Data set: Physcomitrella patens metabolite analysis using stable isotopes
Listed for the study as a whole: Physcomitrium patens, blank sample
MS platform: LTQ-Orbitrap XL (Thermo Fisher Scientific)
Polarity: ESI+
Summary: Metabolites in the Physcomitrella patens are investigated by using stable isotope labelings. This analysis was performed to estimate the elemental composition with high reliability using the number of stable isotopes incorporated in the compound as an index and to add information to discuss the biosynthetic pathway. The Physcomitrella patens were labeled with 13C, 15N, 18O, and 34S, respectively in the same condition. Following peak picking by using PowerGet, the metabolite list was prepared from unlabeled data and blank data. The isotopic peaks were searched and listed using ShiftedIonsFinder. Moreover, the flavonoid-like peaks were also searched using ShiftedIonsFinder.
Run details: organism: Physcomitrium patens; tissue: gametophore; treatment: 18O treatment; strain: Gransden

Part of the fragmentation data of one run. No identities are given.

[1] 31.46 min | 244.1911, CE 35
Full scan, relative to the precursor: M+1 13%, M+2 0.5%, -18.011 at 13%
{"msms": [[226.2063, 100]]}

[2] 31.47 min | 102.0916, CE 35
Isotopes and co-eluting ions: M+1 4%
{"msms": [[99.0556, 84], [96.9994, 9], [85.1105, 100], [56.0698, 15]]}

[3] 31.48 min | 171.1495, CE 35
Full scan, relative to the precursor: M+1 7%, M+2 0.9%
{"msms": [[161.8875, 24], [159.1430, 5], [154.1731, 12], [153.1852, 100], [151.1763, 2], [150.1486, 22], [143.0821, 52], [135.8294, 3], [135.1079, 34], [130.1302, 66], [127.0247, 9], [126.1241, 9], [125.0720, 14], [115.1374, 7], [114.0012, 1], [111.0994, 15], [101.1227, 11], [95.1280, 4], [92.9043, 3], [92.0808, 2]]}

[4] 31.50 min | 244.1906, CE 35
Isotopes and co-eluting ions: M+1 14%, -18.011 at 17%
{"msms": [[227.2525, 1], [226.1576, 100]]}

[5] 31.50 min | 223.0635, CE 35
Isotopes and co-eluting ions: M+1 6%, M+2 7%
{"msms": [[209.0874, 10], [207.0636, 100], [205.1669, 1]]}

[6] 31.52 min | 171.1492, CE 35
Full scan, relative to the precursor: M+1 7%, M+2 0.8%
{"msms": [[162.0133, 20], [156.1797, 14], [154.1366, 3], [153.1098, 100], [148.0743, 3], [141.1207, 4], [139.1240, 4], [131.9412, 2], [130.0332, 43], [129.0970, 21], [127.1696, 11], [126.1481, 6], [114.1130, 2], [113.0364, 3], [110.1515, 9], [93.1205, 5], [89.9507, 2], [70.8937, 2]]}

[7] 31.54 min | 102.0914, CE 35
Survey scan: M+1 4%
{"msms": [[99.1407, 2], [90.4197, 32], [85.1820, 2], [81.6992, 100], [74.1783, 5], [60.1684, 48]]}

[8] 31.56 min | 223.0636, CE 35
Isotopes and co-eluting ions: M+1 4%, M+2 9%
{"msms": [[209.0136, 9], [207.0295, 100], [205.1516, 1], [193.0062, 1]]}

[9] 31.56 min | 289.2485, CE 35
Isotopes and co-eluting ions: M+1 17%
{"msms": [[271.0911, 5], [248.1418, 1], [244.1398, 100]]}

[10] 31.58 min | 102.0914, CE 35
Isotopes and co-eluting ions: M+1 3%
{"msms": [[98.9744, 100], [84.0913, 32], [70.0817, 9]]}

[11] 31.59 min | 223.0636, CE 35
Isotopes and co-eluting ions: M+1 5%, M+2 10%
{"msms": [[209.0465, 9], [207.0758, 100]]}

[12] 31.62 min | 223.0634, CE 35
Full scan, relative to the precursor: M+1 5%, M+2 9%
{"msms": [[209.0710, 10], [207.0702, 100], [205.2579, 1]]}

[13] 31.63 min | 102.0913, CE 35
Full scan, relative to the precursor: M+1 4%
{"msms": [[90.4105, 33], [85.1501, 1], [81.6636, 100], [74.1986, 6], [60.1487, 38]]}

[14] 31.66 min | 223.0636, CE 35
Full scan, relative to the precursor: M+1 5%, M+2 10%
{"msms": [[209.0025, 10], [207.0397, 100], [205.1679, 1]]}

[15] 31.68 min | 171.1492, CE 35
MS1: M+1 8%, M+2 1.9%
{"msms": [[161.9463, 16], [158.9750, 6], [156.0989, 18], [154.1527, 9], [153.1192, 100], [150.1597, 8], [148.1295, 4], [144.0160, 3], [142.1104, 2], [141.0984, 4], [137.1520, 2], [135.1295, 27], [132.8262, 2], [130.1321, 58], [128.9541, 8], [124.9634, 12], [114.8990, 3], [109.1431, 2], [98.9255, 2], [89.9516, 4], [83.0859, 10], [57.0241, 13]]}

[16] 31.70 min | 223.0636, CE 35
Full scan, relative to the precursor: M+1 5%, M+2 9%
{"msms": [[209.0912, 9], [207.0435, 100], [205.0378, 1]]}

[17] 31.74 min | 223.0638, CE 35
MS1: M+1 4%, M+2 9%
{"msms": [[210.0304, 2], [209.0365, 9], [208.0802, 19], [207.0868, 100], [205.1541, 2], [183.0921, 3]]}

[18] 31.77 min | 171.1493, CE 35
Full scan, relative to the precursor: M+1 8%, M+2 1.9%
{"msms": [[167.8436, 2], [162.1746, 13], [158.9307, 4], [156.1483, 13], [153.0269, 100], [150.0300, 6], [147.1900, 2], [143.0746, 28], [139.0237, 5], [130.0299, 68], [129.1308, 16], [125.0435, 10], [112.9929, 13], [106.9798, 4], [99.1179, 3], [95.0998, 2], [93.1041, 8], [92.0008, 5], [75.0782, 5], [59.0584, 8], [58.0466, 2], [56.9967, 3]]}

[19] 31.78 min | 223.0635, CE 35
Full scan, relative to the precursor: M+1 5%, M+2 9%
{"msms": [[210.0890, 1], [209.0653, 9], [208.1468, 19], [207.0913, 100], [205.1455, 2], [182.9648, 3]]}

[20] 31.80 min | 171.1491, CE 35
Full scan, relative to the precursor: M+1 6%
{"msms": [[153.0415, 6], [143.1230, 1], [130.0278, 5], [129.1499, 2], [89.0939, 100]]}

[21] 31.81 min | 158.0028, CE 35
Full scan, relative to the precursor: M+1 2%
{"msms": [[117.0285, 100], [114.0357, 1], [107.0787, 24]]}

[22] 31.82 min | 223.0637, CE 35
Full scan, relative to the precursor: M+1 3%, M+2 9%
{"msms": [[210.0315, 2], [209.0647, 10], [208.0734, 21], [207.0383, 100], [205.1607, 2], [183.0525, 3]]}

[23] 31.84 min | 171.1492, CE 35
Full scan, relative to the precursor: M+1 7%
{"msms": [[162.1185, 1], [154.0756, 2], [153.1273, 7], [150.0179, 1], [143.0503, 1], [130.1586, 3], [89.1250, 100], [72.0879, 15]]}

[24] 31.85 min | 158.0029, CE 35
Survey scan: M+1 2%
{"msms": [[117.0259, 100], [114.1010, 1], [107.0282, 24], [102.1199, 1]]}

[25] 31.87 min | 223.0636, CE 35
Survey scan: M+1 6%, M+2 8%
{"msms": [[209.9891, 2], [209.0634, 8], [208.1485, 19], [207.1018, 100], [205.1866, 2], [183.0817, 3]]}

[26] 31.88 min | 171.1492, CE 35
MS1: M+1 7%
{"msms": [[156.1308, 7], [153.1288, 100], [150.9900, 3], [150.1617, 10], [143.0467, 19], [130.0375, 43], [127.0152, 2], [123.0379, 5], [121.1474, 2], [101.0958, 9], [97.0748, 3], [93.0372, 12], [92.1218, 4], [91.0039, 2], [89.9565, 2], [87.9421, 3], [83.0346, 9]]}

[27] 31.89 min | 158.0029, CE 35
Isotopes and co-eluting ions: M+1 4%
{"msms": [[116.9748, 100], [107.0401, 27]]}

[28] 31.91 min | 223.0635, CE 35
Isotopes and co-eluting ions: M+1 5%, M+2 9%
{"msms": [[209.9917, 2], [209.0782, 7], [208.1319, 19], [207.0435, 100], [205.1558, 2], [182.9819, 2]]}

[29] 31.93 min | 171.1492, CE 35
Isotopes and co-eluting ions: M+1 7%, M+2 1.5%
{"msms": [[161.9169, 2], [153.1721, 7], [130.0298, 5], [89.1242, 100], [72.1059, 14]]}

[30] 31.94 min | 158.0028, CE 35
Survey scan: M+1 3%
{"msms": [[117.0343, 100], [113.9833, 1], [107.0058, 24], [102.1181, 1]]}

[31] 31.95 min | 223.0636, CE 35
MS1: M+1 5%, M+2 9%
{"msms": [[210.0264, 2], [209.0564, 9], [208.0445, 20], [207.0687, 100], [205.1116, 2], [183.1117, 3]]}

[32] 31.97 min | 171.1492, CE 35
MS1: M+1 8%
{"msms": [[153.1756, 7], [130.0252, 4], [89.0916, 100], [73.0800, 1]]}

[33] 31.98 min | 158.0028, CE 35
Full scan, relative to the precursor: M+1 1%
{"msms": [[117.0379, 100], [114.0374, 2], [107.1040, 27]]}

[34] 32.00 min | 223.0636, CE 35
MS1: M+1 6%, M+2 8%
{"msms": [[210.0844, 2], [209.0274, 9], [208.0696, 19], [207.0448, 100], [205.2065, 2], [183.1073, 3]]}

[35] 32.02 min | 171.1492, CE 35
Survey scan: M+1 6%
{"msms": [[162.1122, 2], [150.0409, 2], [143.1213, 2], [135.1644, 1], [130.1152, 5], [128.9146, 1], [89.1213, 100]]}

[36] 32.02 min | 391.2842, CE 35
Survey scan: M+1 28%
{"msms": [[382.7809, 1], [374.2238, 2], [373.1797, 8], [359.7844, 2], [358.6999, 1], [356.2283, 6], [355.0092, 1], [342.3153, 9], [341.2531, 8], [299.2472, 4], [289.1746, 1], [279.0622, 26], [278.3375, 3], [259.8615, 3], [167.0706, 20], [149.1840, 100]]}

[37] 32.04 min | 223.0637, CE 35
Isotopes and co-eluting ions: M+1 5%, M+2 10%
{"msms": [[210.0191, 2], [208.9781, 9], [208.0767, 20], [207.0669, 100], [205.1823, 2], [183.0447, 3]]}

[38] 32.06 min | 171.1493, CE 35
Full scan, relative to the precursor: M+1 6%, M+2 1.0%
{"msms": [[156.0935, 2], [153.1723, 7], [143.0795, 2], [135.1305, 1], [130.1231, 5], [129.1490, 1], [125.0922, 1], [89.0839, 100]]}

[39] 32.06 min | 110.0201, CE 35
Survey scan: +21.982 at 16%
{"msms": [[98.4380, 21], [89.6933, 100]]}

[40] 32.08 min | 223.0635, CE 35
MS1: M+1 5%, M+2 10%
{"msms": [[210.0490, 2], [209.0666, 10], [208.0504, 21], [207.0760, 100], [205.2585, 2], [183.0022, 2]]}

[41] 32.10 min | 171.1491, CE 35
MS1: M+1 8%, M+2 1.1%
{"msms": [[161.9445, 3], [153.1924, 7], [130.1357, 3], [89.0961, 100], [72.0658, 20]]}

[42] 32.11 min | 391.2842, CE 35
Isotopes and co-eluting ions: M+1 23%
{"msms": [[374.1169, 3], [373.0394, 7], [370.3762, 1], [360.1382, 4], [358.9313, 4], [356.1684, 1], [355.1281, 3], [349.9656, 1], [345.0955, 1], [342.1458, 9], [341.2028, 7], [331.7578, 2], [328.0567, 1], [298.8977, 2], [279.0579, 33], [259.0511, 3], [167.0076, 23], [149.0635, 100]]}

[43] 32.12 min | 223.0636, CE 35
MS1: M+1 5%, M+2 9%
{"msms": [[210.1372, 2], [209.0289, 8], [208.1051, 19], [207.0698, 100], [205.1788, 2], [183.0751, 2]]}

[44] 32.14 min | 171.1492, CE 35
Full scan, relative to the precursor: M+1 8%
{"msms": [[161.8792, 2], [153.1263, 6], [130.0607, 5], [125.0812, 1], [111.1357, 1], [89.1109, 100]]}

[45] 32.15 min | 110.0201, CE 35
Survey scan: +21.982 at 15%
{"msms": [[98.3618, 16], [89.7429, 100], [87.6940, 1]]}

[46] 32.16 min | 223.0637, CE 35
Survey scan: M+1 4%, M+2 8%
{"msms": [[209.9974, 2], [209.0641, 10], [208.0653, 20], [207.0222, 100], [205.1995, 2], [183.0070, 3]]}

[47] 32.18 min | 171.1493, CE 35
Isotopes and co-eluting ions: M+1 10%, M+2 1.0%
{"msms": [[130.1215, 5], [125.0762, 1], [111.1256, 2], [101.0032, 1], [89.1019, 100]]}

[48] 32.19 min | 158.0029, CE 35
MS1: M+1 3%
{"msms": [[140.1385, 1], [117.0298, 100], [107.0031, 23], [102.1384, 2]]}

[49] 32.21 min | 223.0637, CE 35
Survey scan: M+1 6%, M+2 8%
{"msms": [[210.0400, 2], [209.0302, 8], [208.0638, 18], [207.0614, 100], [205.1434, 2], [183.0121, 2]]}

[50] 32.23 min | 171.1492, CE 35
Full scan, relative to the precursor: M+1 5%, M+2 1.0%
{"msms": [[153.1546, 100], [143.1662, 21], [132.9344, 2], [130.1221, 67], [127.0760, 9], [126.0051, 3], [125.1344, 19], [114.9230, 1], [109.0719, 11], [101.1377, 8], [83.0564, 12], [79.0732, 2], [71.0190, 6]]}

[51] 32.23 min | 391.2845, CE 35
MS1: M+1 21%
{"msms": [[373.0915, 6], [359.9676, 3], [359.1888, 3], [356.0080, 3], [354.8727, 2], [342.2419, 16], [341.2970, 10], [313.7357, 1], [297.1289, 2], [278.8320, 27], [260.8138, 2], [260.0037, 8], [167.0815, 26], [148.9944, 100], [120.9273, 1]]}

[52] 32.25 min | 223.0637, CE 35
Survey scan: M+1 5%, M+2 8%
{"msms": [[210.0333, 2], [209.0484, 9], [208.1326, 20], [207.0736, 100], [205.2069, 2], [182.8616, 2]]}

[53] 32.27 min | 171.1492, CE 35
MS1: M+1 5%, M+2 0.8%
{"msms": [[162.0448, 1], [143.0876, 2], [130.1131, 4], [89.1187, 100], [72.0676, 18]]}

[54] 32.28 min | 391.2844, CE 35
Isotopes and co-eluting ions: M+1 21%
{"msms": [[374.1476, 1], [373.0418, 7], [360.0427, 4], [354.3967, 2], [348.9566, 1], [342.2866, 8], [341.3339, 8], [332.3340, 2], [330.9272, 2], [298.9760, 1], [278.9791, 32], [261.0290, 1], [260.2081, 8], [258.8015, 1], [195.1312, 1], [167.0215, 19], [149.0462, 100]]}

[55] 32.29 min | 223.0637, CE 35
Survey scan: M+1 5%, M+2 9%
{"msms": [[210.0389, 2], [209.0411, 8], [208.1314, 19], [207.0852, 100], [205.1470, 2], [182.9961, 3]]}

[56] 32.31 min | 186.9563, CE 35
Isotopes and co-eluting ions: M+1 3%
{"msms": [[169.1734, 2], [163.9022, 7], [159.1990, 1], [145.9964, 100], [142.9003, 23], [141.0510, 1], [138.0959, 1], [135.9454, 1], [129.0629, 8], [125.0641, 24], [115.0531, 29], [97.0039, 17]]}

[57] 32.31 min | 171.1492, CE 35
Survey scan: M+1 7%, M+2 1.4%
{"msms": [[153.1546, 5], [143.0466, 1], [130.0066, 4], [89.1260, 100]]}

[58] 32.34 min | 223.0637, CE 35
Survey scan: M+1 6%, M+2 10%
{"msms": [[210.0217, 2], [209.0488, 9], [208.0725, 20], [207.0437, 100], [205.1390, 2], [183.0488, 2]]}

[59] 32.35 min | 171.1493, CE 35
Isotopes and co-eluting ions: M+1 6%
{"msms": [[158.9677, 6], [156.0559, 12], [153.9901, 6], [150.9542, 1], [147.9157, 9], [130.1597, 100], [126.0453, 8], [117.1527, 4], [114.9244, 2], [111.0872, 23], [101.0624, 24], [99.1303, 6], [92.1246, 2], [87.0384, 4]]}

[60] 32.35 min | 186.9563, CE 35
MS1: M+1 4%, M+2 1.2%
{"msms": [[169.2187, 2], [163.9736, 7], [145.9202, 100], [143.0580, 21], [142.1653, 2], [141.1665, 1], [138.1027, 2], [136.0383, 1], [129.0151, 10], [125.0058, 24], [115.0221, 29], [97.0464, 17]]}

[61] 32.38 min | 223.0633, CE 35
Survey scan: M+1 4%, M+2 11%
{"msms": [[209.9947, 2], [208.9956, 9], [208.0862, 18], [207.0726, 100], [205.1570, 2], [183.0065, 2]]}

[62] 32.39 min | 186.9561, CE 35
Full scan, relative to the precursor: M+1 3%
{"msms": [[169.1289, 2], [163.9516, 9], [159.2057, 1], [145.9473, 100], [143.0636, 22], [142.1084, 3], [138.0341, 2], [136.0361, 2], [129.0294, 6], [125.0639, 23], [114.9932, 30], [97.0768, 16]]}

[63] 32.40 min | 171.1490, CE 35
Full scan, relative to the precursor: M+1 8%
{"msms": [[162.0922, 2], [156.1409, 7], [153.1753, 100], [150.0577, 7], [143.0101, 14], [141.0784, 5], [139.0437, 4], [135.0578, 13], [130.0138, 40], [129.0882, 7], [127.1081, 8], [126.0520, 9], [112.0628, 3], [111.1446, 27], [97.0831, 1], [82.9960, 4], [79.1103, 9]]}
